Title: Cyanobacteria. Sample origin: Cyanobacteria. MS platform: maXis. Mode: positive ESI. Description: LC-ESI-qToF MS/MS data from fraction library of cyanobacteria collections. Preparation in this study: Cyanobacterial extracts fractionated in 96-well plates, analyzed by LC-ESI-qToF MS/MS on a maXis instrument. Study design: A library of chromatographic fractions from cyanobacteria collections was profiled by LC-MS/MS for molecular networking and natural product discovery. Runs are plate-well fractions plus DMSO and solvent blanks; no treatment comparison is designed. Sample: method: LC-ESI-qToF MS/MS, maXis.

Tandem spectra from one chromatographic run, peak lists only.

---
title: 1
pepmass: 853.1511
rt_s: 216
mass: [100.0743, 128.0499, 202.0508, 287.0493, 288.0549, 289.0480, 330.0923, 420.9923, 422.9930, 448.9931, 450.9882, 466.0167, 468.0093, 470.0147, 524.0460, 565.0861, 567.0820, 851.1295]
relInt: [155, 127, 189, 559, 249, 122, 811, 250, 536, 141, 204, 230, 189, 213, 139, 220, 172, 1000]

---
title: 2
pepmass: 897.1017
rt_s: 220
mass: [100.0753, 211.0631, 287.0516, 289.0454, 330.0913, 464.9441, 466.9398, 467.9453, 468.9397, 494.9384, 496.9283, 509.9679, 511.9604, 513.9630, 565.9978, 567.9866, 611.0241, 895.0768]
relInt: [275, 141, 1000, 193, 501, 267, 721, 141, 403, 184, 319, 145, 281, 233, 175, 214, 245, 535]

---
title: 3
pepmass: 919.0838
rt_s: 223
mass: [243.0347, 318.0842, 330.0893, 352.0713, 353.0729, 397.0505, 517.0963, 529.3414, 565.9500, 587.9758, 589.9736, 590.9781, 592.9670, 596.8275, 633.0204, 697.9885, 789.9977, 917.0689]
relInt: [333, 340, 347, 1000, 789, 313, 320, 402, 347, 646, 476, 612, 333, 347, 333, 320, 639, 585]

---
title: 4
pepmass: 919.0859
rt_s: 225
mass: [207.1474, 215.1020, 251.0261, 291.0797, 330.9539, 352.0724, 353.0769, 354.0545, 377.1610, 587.9658, 589.9750, 590.9716, 591.9687, 592.9783, 677.9858, 789.9989, 825.1093, 917.0503]
relInt: [246, 257, 262, 268, 251, 847, 705, 372, 251, 738, 1000, 284, 312, 284, 656, 262, 306, 257]

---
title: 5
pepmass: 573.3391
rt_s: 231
mass: [127.0385, 185.0429, 263.0802, 319.1821, 331.1031, 331.3127, 332.0993, 345.1148, 358.1672, 387.1245, 393.2570, 420.0902, 443.1868, 471.2166, 472.2240, 499.1565, 500.1661, 571.3065]
relInt: [504, 802, 413, 422, 761, 422, 562, 471, 471, 413, 686, 446, 1000, 950, 603, 471, 430, 711]

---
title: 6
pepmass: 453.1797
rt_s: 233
mass: [100.0775, 128.0500, 146.0231, 165.0943, 187.1470, 200.9338, 202.0496, 242.9662, 287.0523, 288.0515, 290.0510, 319.9402, 330.0977, 369.1235, 374.9080, 408.2753, 424.1631, 450.0393]
relInt: [239, 222, 239, 209, 222, 291, 402, 218, 1000, 355, 214, 256, 560, 231, 214, 214, 231, 261]

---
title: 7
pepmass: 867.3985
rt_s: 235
mass: [165.0890, 169.1098, 188.0246, 224.0191, 347.8474, 437.1894, 453.1671, 453.2538, 454.1726, 455.1659, 456.1674, 459.1623, 473.2865, 598.1267, 669.4942, 697.3423, 701.3896, 835.6276]
relInt: [46, 42, 41, 40, 43, 186, 1000, 49, 284, 187, 84, 40, 41, 43, 47, 45, 43, 42]

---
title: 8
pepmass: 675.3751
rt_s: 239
mass: [153.0950, 156.0095, 175.0381, 226.9506, 265.1370, 286.1572, 307.1311, 312.0333, 346.1620, 347.0930, 456.8495, 475.9527, 513.3026, 514.3076, 579.3623, 641.7393, 672.3578, 672.8534]
relInt: [126, 105, 109, 105, 122, 120, 105, 118, 105, 150, 116, 124, 1000, 231, 109, 109, 161, 107]

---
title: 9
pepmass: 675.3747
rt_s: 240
mass: [155.0218, 173.0089, 199.1519, 243.9417, 345.1618, 400.1620, 423.4704, 497.3097, 513.3008, 514.3167, 585.7271, 591.8115, 617.0765, 629.9730, 672.3411, 673.3429, 673.3984, 673.6616]
relInt: [83, 70, 69, 86, 77, 73, 73, 72, 1000, 266, 84, 70, 68, 86, 159, 127, 66, 68]

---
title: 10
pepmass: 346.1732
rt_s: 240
mass: [91.0581, 140.9810, 147.0308, 162.9710, 173.0089, 191.0219, 202.0438, 213.1250, 219.0459, 225.1734, 243.0753, 262.0998, 265.1387, 290.7678, 292.6848, 293.0608, 310.1661, 311.1869]
relInt: [616, 444, 586, 434, 515, 464, 626, 565, 495, 545, 464, 555, 1000, 454, 495, 444, 454, 606]

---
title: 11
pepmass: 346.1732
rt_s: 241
mass: [105.0710, 131.0040, 137.0113, 157.0366, 177.0874, 181.0607, 191.0301, 219.0489, 221.1140, 225.1286, 242.1330, 265.1382, 266.9453, 293.0545, 293.1815, 328.9986, 329.0744, 344.1680]
relInt: [747, 747, 608, 595, 583, 583, 595, 633, 633, 583, 760, 1000, 709, 671, 874, 633, 583, 722]

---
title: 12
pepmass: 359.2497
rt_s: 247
mass: [121.1070, 135.1217, 158.1271, 184.0724, 212.9885, 214.1926, 219.1798, 260.0997, 280.1498, 280.9098, 287.2155, 318.0313, 319.2889, 321.1562, 329.1948, 339.1718, 357.1591, 357.2019]
relInt: [316, 287, 316, 368, 293, 391, 293, 334, 345, 316, 357, 299, 293, 448, 305, 305, 316, 1000]
